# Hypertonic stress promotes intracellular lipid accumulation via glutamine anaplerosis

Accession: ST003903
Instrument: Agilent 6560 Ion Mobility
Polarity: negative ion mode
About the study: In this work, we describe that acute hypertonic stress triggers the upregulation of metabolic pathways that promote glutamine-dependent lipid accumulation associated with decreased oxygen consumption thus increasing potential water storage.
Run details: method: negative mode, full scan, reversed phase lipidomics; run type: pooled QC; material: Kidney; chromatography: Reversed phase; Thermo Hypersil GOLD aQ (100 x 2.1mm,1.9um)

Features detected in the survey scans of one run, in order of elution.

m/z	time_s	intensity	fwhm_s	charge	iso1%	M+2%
834.540	761	1.6e4	10	-	-	-
239.059	761	1.1e4	6	-	-	-
363.009	761	8.6e3	19	-	-	-
687.037	761	7.9e3	34	-	-	-
286.996	761	7.9e3	4	-	-	-
747.044	761	7.7e3	42	-	-	-
401.008	761	7.7e3	19	-	-	-
467.014	761	7.6e3	9	-	-	-
773.044	761	7.6e3	38	-	-	-
744.538	762	1.9e4	9	-	-	-
841.520	762	1.2e4	12	-	-	-
842.530	762	1.1e4	8	-	-	-
313.078	762	1.0e4	5	-	-	-
689.038	762	8.1e3	22	-	-	-
643.033	762	8.0e3	46	-	-	-
583.029	762	7.9e3	26	-	-	-
387.012	762	7.8e3	12	-	-	-
767.043	762	7.7e3	21	-	-	-
519.023	762	7.7e3	18	-	-	-
415.015	762	7.6e3	11	-	-	-
1518.078	763	1.9e4	8	1	92	51
1492.067	763	1.1e4	9	1	82	-
789.541	763	9.7e3	9	-	-	-
1549.097	763	8.4e3	29	1	75	-
741.040	763	8.2e3	24	-	-	-
319.001	763	8.2e3	22	-	-	-
483.010	763	8.0e3	14	-	-	-
679.035	763	7.9e3	47	-	-	-
369.003	763	7.9e3	14	-	-	-
437.016	763	7.9e3	15	-	-	-
625.033	763	7.9e3	24	-	-	-
280.999	763	7.8e3	12	-	-	-
567.025	763	7.8e3	18	-	-	-
503.019	763	7.7e3	15	-	-	-
417.009	763	7.7e3	11	-	-	-
339.007	763	7.6e3	12	-	-	-
782.498	764	2.3e4	12	1	46	-
732.514	764	1.9e4	6	1	59	-
594.511	764	1.2e4	9	-	-	-
474.285	764	8.8e3	13	-	-	-
832.511	764	8.8e3	15	1	78	-
487.018	764	8.7e3	48	-	-	-
735.650	764	8.7e3	37	-	-	-
495.020	764	8.5e3	15	-	-	-
435.012	764	8.5e3	13	-	-	-
433.012	764	8.4e3	21	-	-	-
751.042	764	8.3e3	18	-	-	-
491.019	764	8.2e3	23	-	-	-
717.041	764	8.2e3	29	-	-	-
561.026	764	8.0e3	27	-	-	-
451.005	764	7.9e3	8	-	-	-
629.032	764	7.8e3	48	-	-	-
307.003	764	7.7e3	8	-	-	-
351.005	764	7.6e3	17	-	-	-
896.563	765	2.5e4	13	-	-	-
612.520	765	1.4e4	17	-	-	-
607.565	765	1.1e4	18	-	-	-
1612.120	765	1.0e4	18	-	-	-
647.597	765	9.4e3	19	-	-	-
431.009	765	8.5e3	20	-	-	-
477.019	765	8.3e3	21	-	-	-
537.023	765	8.3e3	23	-	-	-
399.010	765	8.1e3	45	-	-	-
589.556	765	7.9e3	10	-	-	-
391.007	765	7.8e3	23	-	-	-
591.029	765	7.7e3	42	-	-	-
357.004	765	7.7e3	24	-	-	-
665.607	766	2.1e4	28	1	53	-
1544.100	766	1.8e4	8	1	85	45
770.535	766	1.8e4	11	1	53	-
1570.125	766	1.5e4	18	-	-	-
665.552	766	1.2e4	5	-	-	-
1552.088	766	9.7e3	14	1	87	-
1628.127	766	7.6e3	4	1	104	-
367.358	767	2.0e4	6	-	-	-
1526.097	767	1.0e4	21	-	-	-
1589.178	769	2.2e4	9	1	91	-
1454.064	769	1.8e4	9	1	81	51
1511.058	769	1.3e4	16	-	-	-
789.559	769	1.1e4	14	-	-	-
1488.078	770	2.1e4	6	1	90	85
746.572	770	8.9e3	6	-	-	-
1539.135	771	1.6e4	13	1	133	-
1484.036	771	1.5e4	9	1	99	52
1428.095	771	1.1e4	10	1	54	-
1527.139	772	2.0e4	10	1	112	-
1554.193	772	1.4e4	6	-	-	-
1464.054	772	1.2e4	32	-	-	-
1618.194	772	9.2e3	14	1	83	-
1583.176	773	1.9e4	13	-	-	-
795.589	773	1.8e4	10	-	-	-
1433.070	773	1.3e4	7	1	91	50
833.574	773	1.2e4	8	-	-	-
1487.130	773	1.1e4	7	-	-	-
1438.057	774	1.3e4	9	1	87	-
817.520	774	1.3e4	11	-	-	-
1611.084	775	2.4e4	12	1	89	70
708.544	775	2.1e4	8	-	-	-
1500.088	775	2.0e4	15	-	-	-
1585.074	775	1.7e4	10	1	97	-
1495.108	775	1.5e4	29	-	-	-
1465.067	775	1.1e4	25	-	-	-
1637.102	775	1.1e4	27	1	93	-
1459.086	775	7.9e3	6	1	96	-
1631.181	776	1.2e4	5	-	-	-
1396.014	776	9.3e3	4	1	83	-
1491.091	777	1.5e4	19	-	-	-
1569.160	777	1.4e4	11	-	-	-
663.623	777	1.4e4	24	-	-	-
1422.032	777	1.1e4	6	1	94	104
1624.161	777	9.0e3	18	1	72	-
858.543	777	8.3e3	10	-	-	-
1542.123	778	2.0e4	11	-	-	-
929.536	778	1.6e4	9	1	52	-
1629.119	779	1.7e4	15	1	106	-
1584.151	779	1.5e4	11	1	108	77
1558.141	779	1.5e4	22	-	-	-
1587.105	779	1.1e4	15	-	-	-
1568.164	779	8.7e3	8	-	-	-
1440.074	780	2.1e4	13	1	89	-
1632.187	780	2.0e4	11	1	95	53
1570.150	780	1.9e4	13	1	96	-
1596.152	780	1.6e4	13	1	92	-
1496.103	780	1.3e4	17	1	72	-
1450.060	780	1.3e4	9	-	-	-
819.538	780	1.1e4	5	1	55	-
1398.029	780	9.0e3	6	1	64	-
1512.074	780	8.2e3	20	-	-	-
906.585	781	2.5e4	11	1	59	-
1466.090	781	2.2e4	21	1	96	-
1483.099	781	1.2e4	34	-	-	-
1451.090	781	1.2e4	14	-	-	-
1523.116	781	7.6e3	12	-	-	-
661.612	782	1.8e4	22	1	51	-
1622.164	783	1.2e4	14	1	102	-
1262.038	783	1.1e4	4	1	96	-
1489.145	783	1.1e4	8	-	-	-
687.498	783	8.7e3	7	-	-	-
144.992	783	7.8e3	9	-	-	-
1515.161	783	2.0e4	13	1	76	-
1521.122	783	1.5e4	27	-	-	-
1288.054	783	1.3e4	5	1	84	-
594.511	783	1.1e4	8	-	-	-
1452.094	783	1.1e4	16	1	98	-
882.598	784	2.2e4	9	1	54	-
1416.076	784	1.5e4	15	1	95	-
1300.073	784	1.1e4	5	1	92	-
1546.138	785	2.4e4	19	1	82	-
1454.110	785	2.2e4	12	1	84	53
850.593	785	1.3e4	14	1	65	-
1390.062	785	1.3e4	10	1	91	97
1681.155	786	1.9e4	9	1	106	60
1655.133	786	1.9e4	21	1	104	59
1603.113	786	1.9e4	8	1	94	-
1639.118	786	1.4e4	11	-	-	-
1642.166	786	1.0e4	7	-	-	-
1562.084	786	1.0e4	4	1	118	69
1671.138	787	2.4e4	8	1	100	59
1458.088	787	1.5e4	19	1	78	-
1630.112	787	1.4e4	6	-	-	-
1587.090	787	1.2e4	7	1	117	96
1631.138	788	2.2e4	10	1	93	-
1697.153	788	1.5e4	10	1	94	-
825.575	788	1.0e4	13	-	-	-
1649.087	788	8.2e3	6	1	111	-
1637.098	789	1.6e4	7	1	95	-
1418.087	789	1.1e4	15	1	81	-
733.040	789	7.9e3	18	-	-	-
874.583	790	2.4e4	23	-	-	-
835.590	790	2.2e4	10	-	-	-
914.642	790	1.6e4	5	-	-	-
505.018	790	8.4e3	44	-	-	-
455.016	790	8.2e3	12	-	-	-
507.477	790	7.6e3	23	-	-	-
605.586	791	2.0e4	9	1	43	-
593.408	791	1.5e4	21	-	-	-
649.611	791	1.4e4	25	1	49	-
357.001	791	8.0e3	8	-	-	-
777.688	791	7.9e3	21	-	-	-
775.043	791	7.9e3	21	-	-	-
569.025	791	7.7e3	59	-	-	-
679.622	792	1.8e4	18	1	50	-
693.637	792	1.3e4	13	1	53	-
859.581	792	1.1e4	9	-	-	-
331.002	792	8.4e3	13	-	-	-
401.009	792	7.7e3	24	-	-	-
677.035	792	7.6e3	24	-	-	-
922.578	793	2.0e4	7	1	58	-
858.589	793	1.8e4	9	-	-	-
906.619	794	2.4e4	6	1	54	-
824.573	794	1.9e4	10	-	-	-
1602.149	794	1.5e4	6	1	94	64
1462.875	794	1.4e4	7	1	83	-
755.542	794	1.2e4	19	-	-	-
640.624	795	2.1e4	9	1	44	-
1647.140	796	1.4e4	7	1	98	-
1588.149	796	1.3e4	6	1	101	-
1641.181	797	2.0e4	7	1	60	27
860.588	797	1.6e4	11	-	-	-
846.548	797	1.2e4	7	-	-	-
